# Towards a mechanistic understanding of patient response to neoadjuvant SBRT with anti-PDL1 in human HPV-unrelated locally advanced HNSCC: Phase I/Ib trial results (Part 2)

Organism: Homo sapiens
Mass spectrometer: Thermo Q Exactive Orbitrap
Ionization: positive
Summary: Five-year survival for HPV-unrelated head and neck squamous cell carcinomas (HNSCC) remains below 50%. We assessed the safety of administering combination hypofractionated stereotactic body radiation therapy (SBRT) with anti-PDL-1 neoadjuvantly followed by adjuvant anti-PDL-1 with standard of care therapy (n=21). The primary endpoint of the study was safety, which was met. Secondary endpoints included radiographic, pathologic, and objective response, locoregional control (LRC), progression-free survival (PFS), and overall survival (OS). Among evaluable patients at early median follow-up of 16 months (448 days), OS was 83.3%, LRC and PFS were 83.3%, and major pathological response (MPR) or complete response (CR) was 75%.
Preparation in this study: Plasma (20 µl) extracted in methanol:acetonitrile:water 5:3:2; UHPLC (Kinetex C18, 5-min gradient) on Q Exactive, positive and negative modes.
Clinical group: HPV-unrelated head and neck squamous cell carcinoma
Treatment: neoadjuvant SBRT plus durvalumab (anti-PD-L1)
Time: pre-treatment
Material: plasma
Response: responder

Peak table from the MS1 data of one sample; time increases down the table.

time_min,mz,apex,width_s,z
2.77,835.603,8.2e3,15,1
2.77,793.557,8.2e3,24,-
2.77,526.430,7.8e3,4,1
2.77,795.068,7.6e3,3,1
2.77,570.457,7.3e3,4,-
2.77,732.608,7.1e3,10,-
2.77,210.127,6.6e3,31,-
2.77,814.686,6.0e3,15,1
2.77,443.334,5.7e3,5,-
2.77,743.576,5.5e3,2,-
2.77,783.068,5.4e3,7,1
2.77,839.512,5.2e3,13,-
2.77,796.619,5.2e3,8,-
2.77,864.522,4.2e3,3,1
2.77,746.567,3.5e3,20,-
2.77,614.483,3.5e3,3,-
2.77,759.631,3.4e3,12,-
2.77,175.954,3.4e3,7,-
2.77,814.623,3.1e3,17,-
2.77,823.541,3.0e3,19,-
2.77,753.053,2.9e3,10,-
2.77,835.664,2.7e3,12,-
2.77,820.490,2.5e3,6,-
2.77,745.557,2.5e3,8,-
2.77,807.632,2.5e3,5,-
2.77,793.592,2.5e3,5,-
2.77,880.476,2.0e3,7,-
2.77,741.527,1.6e3,5,-
2.77,207.017,1.2e4,38,-
2.77,394.352,1.0e4,4,-
2.77,770.062,6.6e3,3,2
2.77,399.308,5.0e3,5,-
2.77,700.571,4.5e3,7,-
2.77,140.996,3.5e3,10,-
2.77,487.360,3.2e3,3,-
2.77,746.603,3.1e3,7,-
2.77,407.748,3.1e3,4,-
2.77,698.528,2.9e3,9,-
2.77,754.060,2.8e3,6,-
2.77,343.285,2.5e3,8,-
2.77,352.321,2.3e3,3,-
2.77,753.589,2.3e3,10,-
2.77,165.983,1.9e3,4,-
2.77,483.363,1.5e3,4,-
2.77,167.999,1.5e3,8,-
2.78,491.293,2.3e3,8,-
2.78,179.064,1.4e3,4,-
2.79,554.175,6.9e3,2,-
2.79,339.163,3.1e3,2,-
2.79,130.050,2.2e3,12,-
2.79,380.255,1.8e3,4,-
2.80,140.082,3.3e4,5,-
2.80,337.167,9.0e3,2,-
2.81,131.533,5.1e4,39,-
2.81,84.057,9.8e3,5,-
2.81,742.572,7.0e3,17,-
2.81,224.988,3.5e3,3,-
2.81,107.070,3.2e3,7,-
2.81,187.071,2.9e3,21,-
2.81,130.086,2.3e3,5,-
2.81,79.021,2.1e3,11,-
2.81,89.115,1.8e3,6,-
2.81,121.023,1.7e3,7,-
2.82,480.308,4.5e4,5,1
2.82,468.308,4.1e4,6,1
2.82,223.988,3.4e4,30,-
2.82,502.290,1.1e4,6,1
2.82,490.290,1.0e4,7,-
2.82,174.957,9.4e3,36,-
2.82,346.009,5.7e3,23,-
2.82,350.326,4.7e3,5,-
2.82,355.282,3.6e3,6,-
2.82,531.407,3.2e3,5,-
2.82,700.527,2.1e3,8,-
2.82,221.994,2.0e3,17,-
2.82,185.007,2.0e3,6,-
2.82,311.255,1.8e3,2,-
2.82,182.154,1.5e3,4,-
2.82,366.372,1.5e3,4,-
2.83,269.226,1.1e5,3,1
2.83,792.551,6.4e3,6,-
2.83,178.990,4.2e3,22,-
2.83,157.988,4.0e3,10,-
2.83,408.248,2.9e3,4,-
2.83,227.154,1.3e3,4,-
2.83,482.360,5.7e3,9,-
2.83,524.272,3.1e3,7,-
2.83,797.623,2.4e3,4,-
2.83,733.614,2.3e3,3,-
2.83,237.020,1.2e3,3,-
2.84,111.020,6.8e4,45,1
2.84,111.519,3.1e4,45,-
2.84,216.981,7.2e3,30,-
2.84,120.025,4.3e3,10,-
2.84,774.539,2.6e3,6,-
2.84,114.017,1.3e3,3,-
2.85,544.339,2.6e5,4,1
2.85,566.321,5.7e4,5,1
2.85,297.290,3.7e4,3,-
2.85,226.012,1.5e4,73,-
2.85,104.107,1.5e4,3,-
2.85,140.986,9.3e3,28,-
2.85,228.007,8.3e3,41,-
2.85,582.295,4.5e3,3,-
2.85,677.550,3.4e3,10,-
2.85,300.633,3.1e3,4,-
2.85,807.633,2.5e3,5,-
2.85,773.588,2.4e3,8,-
2.85,236.998,2.2e3,3,-
2.86,185.983,1.0e4,43,-
2.86,208.015,5.4e3,13,-
2.86,624.280,3.4e3,5,-
2.86,809.650,3.1e3,17,1
2.86,195.993,2.3e3,21,-
2.86,188.978,2.2e3,13,-
2.86,182.962,1.8e3,8,-
2.86,600.279,1.6e3,3,-
2.87,520.339,1.1e5,5,1
2.87,542.321,2.1e4,5,1
2.87,84.057,1.1e4,4,-
2.87,112.896,3.5e3,5,-
2.87,98.961,1.8e3,15,-
2.87,214.253,1.8e3,12,-
2.87,745.621,1.8e3,5,-
2.88,184.018,1.1e3,6,-
2.89,212.201,4.2e3,4,-
2.89,112.021,2.9e3,5,-
2.89,106.957,2.1e3,10,-
2.89,85.067,1.9e3,9,-
2.89,139.050,1.8e3,3,-
2.90,265.252,4.5e4,2,-
2.90,247.242,1.2e4,2,-
2.90,752.557,7.6e3,23,-
2.90,512.334,3.9e3,5,-
2.90,226.216,3.7e3,4,-
2.90,508.375,3.6e3,2,-
2.90,240.232,3.3e3,3,-
2.90,125.000,2.5e3,9,-
2.90,252.174,2.1e3,12,-
2.90,164.143,1.9e3,4,-
2.90,116.071,1.7e3,9,-
2.90,93.057,1.0e3,4,-
2.91,865.526,3.2e3,5,-
2.91,178.949,2.0e3,19,-
2.91,185.989,1.9e3,10,-
2.91,130.522,1.4e3,4,-
2.92,81.045,6.6e4,2,-
2.92,98.071,2.1e4,4,-
2.93,227.015,1.8e3,21,-
2.94,141.983,1.9e4,75,-
2.94,797.622,1.9e3,8,-
2.94,438.297,1.8e3,4,-
2.94,139.086,1.4e3,3,-
2.94,494.323,1.5e5,6,1
2.94,516.305,3.7e4,6,1
2.94,697.525,6.2e3,12,-
2.94,176.953,4.6e3,5,-
2.94,766.536,4.0e3,4,-
2.94,790.571,3.8e3,6,-
2.94,863.513,3.7e3,9,-
2.94,786.655,3.5e3,9,-
2.94,574.264,3.4e3,5,-
2.94,706.588,2.5e3,10,-
2.94,731.541,2.5e3,2,-
2.94,261.130,2.4e3,6,-
2.94,148.987,2.0e3,16,-
2.94,154.097,2.0e3,7,-
2.94,165.983,1.8e3,3,-
2.94,98.919,1.8e3,3,-
2.94,192.138,1.4e3,4,-
2.95,354.336,4.9e3,3,-
2.95,805.051,2.2e3,7,-
2.95,228.232,1.6e3,6,-
2.96,152.082,5.7e3,7,-
2.96,148.087,3.1e3,5,-
2.96,133.033,2.7e3,11,-
2.96,135.066,2.2e3,5,-
2.96,142.967,1.6e3,3,-
2.96,167.093,1.4e3,5,-
2.97,81.045,7.9e4,2,-
2.97,113.071,5.3e4,3,-
2.97,140.082,4.5e4,3,-
2.97,99.055,3.2e4,3,-
2.97,179.093,1.4e4,6,-
2.97,163.098,1.2e4,2,-
2.97,110.071,7.0e3,3,-
2.97,148.935,1.8e3,7,-
2.97,85.067,1.7e3,7,-
2.97,717.589,1.7e3,7,-
2.98,521.419,5.7e3,2,-
2.98,112.519,2.5e3,8,-
3.00,716.551,5.7e3,2,-
3.00,226.035,1.6e3,7,-
3.00,677.550,2.3e3,7,-
3.00,550.628,1.4e3,4,-
3.00,501.375,1.4e3,4,-
3.01,672.525,1.6e4,2,1
3.01,796.525,1.1e4,3,-
3.01,570.355,7.9e3,7,1
3.01,753.559,5.4e3,4,-
3.01,840.509,4.2e3,6,-
3.01,863.513,3.2e3,5,-
3.01,774.540,3.1e3,5,-
3.01,866.533,2.3e3,12,-
3.01,125.000,1.8e3,6,-
3.02,84.057,8.7e3,5,-
3.02,244.191,7.8e3,3,-
3.02,226.180,6.4e3,3,-
3.02,592.337,3.0e3,5,-
3.02,236.998,2.7e3,11,-
3.02,731.541,2.5e3,12,-
3.02,809.650,2.3e3,6,-
3.03,628.499,1.5e4,2,-
3.03,228.196,1.1e4,5,-
3.03,469.388,7.5e3,2,-
3.03,744.587,2.3e3,5,-
3.03,239.149,1.7e3,4,-
3.03,139.050,1.7e3,6,-
3.03,227.154,1.7e3,4,-
3.03,102.055,1.6e3,3,-
3.03,497.343,1.3e3,3,-
3.04,81.045,7.9e4,2,1
3.04,140.082,4.8e4,2,-
3.04,99.055,2.5e4,3,-
3.04,95.060,2.4e4,3,-
3.04,85.040,1.6e4,3,-
3.04,98.071,1.4e4,3,-
3.04,584.472,1.1e4,3,1
3.04,71.060,9.7e3,3,-
3.04,110.071,7.1e3,2,-
3.04,120.055,7.0e3,3,-
3.04,152.082,4.9e3,5,-
3.04,130.086,2.3e3,5,-
3.04,174.090,1.7e3,2,-
3.04,86.060,1.4e3,3,-
3.05,100.063,2.2e4,5,-
3.05,179.093,1.6e4,3,-
3.05,117.066,5.0e3,2,-
3.05,96.055,4.2e3,5,-
3.06,540.446,2.9e4,2,1
3.06,807.069,3.9e3,5,-
3.06,112.021,2.9e3,9,-
3.06,164.143,2.3e3,11,-
3.06,106.001,2.0e3,3,-
3.06,835.666,1.9e3,6,-
3.06,252.195,1.6e3,3,-
3.06,496.420,3.0e4,3,1
3.06,104.107,2.5e4,3,-
3.06,501.375,1.2e4,2,-
3.06,839.513,4.6e3,8,-
3.06,821.528,3.3e3,5,-
3.06,91.504,2.6e3,11,-
3.06,522.354,2.6e3,5,-
3.06,226.951,2.5e3,5,-
3.06,218.978,2.5e3,5,-
3.06,216.923,2.3e3,14,-
3.06,181.930,2.1e3,15,-
3.06,724.544,2.0e3,5,-
3.06,766.060,1.8e3,5,-
3.07,604.311,4.2e3,4,-
3.07,261.130,1.3e3,3,-
3.08,121.974,3.2e4,8,-
3.08,452.394,2.8e4,2,-
3.08,457.349,2.3e4,2,-
3.08,123.971,1.0e4,10,-
3.08,84.057,1.0e4,6,-
3.08,79.990,7.2e3,4,-
3.08,772.584,5.4e3,3,-
3.08,107.967,5.4e3,7,-
3.08,140.904,3.6e3,6,-
3.08,163.001,3.6e3,6,-
3.08,98.919,3.0e3,6,-
3.08,106.951,2.9e3,5,-
3.08,743.575,2.5e3,5,-
3.08,228.232,2.4e3,6,-
3.08,226.035,2.1e3,9,-
3.08,759.629,1.9e3,6,-
3.08,226.159,1.8e3,4,-
3.08,93.057,1.7e3,3,-
3.08,144.933,1.6e3,8,-
3.08,72.081,1.3e3,8,-
3.08,183.020,1.2e3,4,-
3.09,408.368,2.3e4,2,1
3.09,413.323,1.7e4,2,-
3.09,391.341,7.2e3,3,-
3.09,139.086,2.4e3,11,-
3.10,369.297,1.4e4,3,-
3.10,364.342,1.3e4,3,-
3.10,347.315,6.7e3,2,-
3.10,123.941,3.5e3,9,-
3.10,192.138,2.1e3,10,-
3.11,98.984,1.5e3,12,-
3.11,129.102,1.2e3,6,-
3.12,395.220,4.6e3,2,-
3.12,856.581,3.4e3,5,-
3.12,155.118,2.8e3,13,-
3.12,829.554,2.7e3,18,-
3.12,468.419,2.7e3,9,-
3.12,195.157,2.1e3,7,-
3.12,199.015,1.6e3,5,-
3.12,568.337,1.5e3,6,-
3.12,171.094,1.5e3,3,-
3.12,274.274,1.4e3,3,-
3.13,296.295,1.9e3,5,-
3.13,213.142,1.8e3,7,-
3.14,103.955,2.3e5,15,-
3.14,524.370,1.5e5,22,1
3.14,171.149,3.0e4,50,-
3.14,156.991,6.1e3,16,-
3.14,601.485,4.4e3,13,1
3.14,795.068,3.8e3,3,-
3.14,770.061,3.5e3,5,-
3.14,375.214,3.0e3,6,-
3.14,184.112,3.0e3,8,-
3.14,823.542,2.8e3,18,-
3.14,256.151,2.6e3,3,-
3.14,268.263,2.5e3,14,-
3.14,333.334,2.4e3,14,-
3.14,172.103,2.3e3,4,-
3.14,178.159,1.7e3,9,-
3.14,121.023,1.1e3,10,-
3.15,101.071,3.7e5,57,1
3.15,102.066,1.4e4,55,-
3.15,163.133,8.7e3,46,-
3.15,141.102,4.5e3,8,-
3.15,562.326,3.8e3,7,-
3.15,65.019,2.4e3,15,-
3.15,239.149,2.4e3,6,-
3.15,120.102,2.4e3,5,-
3.15,90.091,2.2e3,5,-
3.15,148.987,2.2e3,9,-
3.15,285.334,1.9e3,11,-
3.15,116.082,1.5e3,7,-
3.16,99.055,2.4e4,2,-
3.16,95.060,2.2e4,3,-
3.16,86.096,1.5e4,18,-
3.16,98.071,1.5e4,2,-
3.16,339.345,1.2e4,15,-
3.16,71.060,9.2e3,3,-
3.16,85.084,8.3e3,8,-
3.16,120.055,5.7e3,2,-
3.16,100.039,4.9e3,3,-
3.16,76.039,4.6e3,3,-
3.16,107.070,3.8e3,5,-
3.16,129.958,3.6e3,15,-
3.16,129.066,3.5e3,9,-
3.16,187.126,3.1e3,8,-
3.16,214.180,2.6e3,24,-
3.16,135.117,2.5e3,6,-
3.16,102.055,1.8e3,7,-
3.17,81.045,8.5e4,2,1
3.17,140.082,7.3e4,2,-
3.17,114.091,1.7e4,18,-
3.17,138.066,1.7e4,5,-
3.17,104.107,1.4e4,3,-
3.17,84.057,1.2e4,3,-
3.17,152.082,9.3e3,5,-
3.17,149.082,8.7e3,5,-
3.17,380.209,8.3e3,3,-
3.17,110.071,7.8e3,2,-
3.17,165.077,4.0e3,4,-
3.17,195.122,3.6e3,6,-
3.17,87.055,3.4e3,8,-
3.17,382.204,3.4e3,2,-
3.17,228.232,3.3e3,3,-
3.17,438.378,3.1e3,2,-
3.17,150.103,3.0e3,8,-
3.17,177.077,3.0e3,3,-
3.17,133.063,2.8e3,8,-
3.17,752.521,2.7e3,15,-
3.17,91.006,2.6e3,9,-
3.17,137.025,2.1e3,14,-
3.17,93.057,1.9e3,15,-
3.17,230.140,1.4e3,8,-
3.17,78.031,1.2e3,3,-
3.18,797.623,1.9e3,7,-
3.19,520.339,3.2e5,8,1
3.19,546.352,5.1e4,21,1
3.19,757.557,8.6e3,11,-
3.19,233.110,6.3e3,10,-
3.19,705.582,5.6e3,14,-
3.19,730.537,5.2e3,13,-
3.19,135.084,4.5e3,7,-
3.19,199.180,3.5e3,6,-
3.19,282.168,3.2e3,8,-
3.19,299.110,2.9e3,7,-
3.19,215.125,2.6e3,5,-
3.19,125.107,2.6e3,10,-
3.19,79.021,2.6e3,31,-
3.19,550.628,2.5e3,8,-
3.19,252.195,2.3e3,4,-
3.19,70.048,2.3e3,19,-
3.19,195.157,2.1e3,11,-
3.19,526.348,2.1e3,12,-
3.19,113.107,1.7e3,8,-
3.19,144.113,1.7e3,6,-
3.19,746.604,1.7e3,5,-
3.19,144.931,1.5e3,5,-
3.20,543.324,2.8e4,13,-
3.20,310.310,6.2e3,3,-
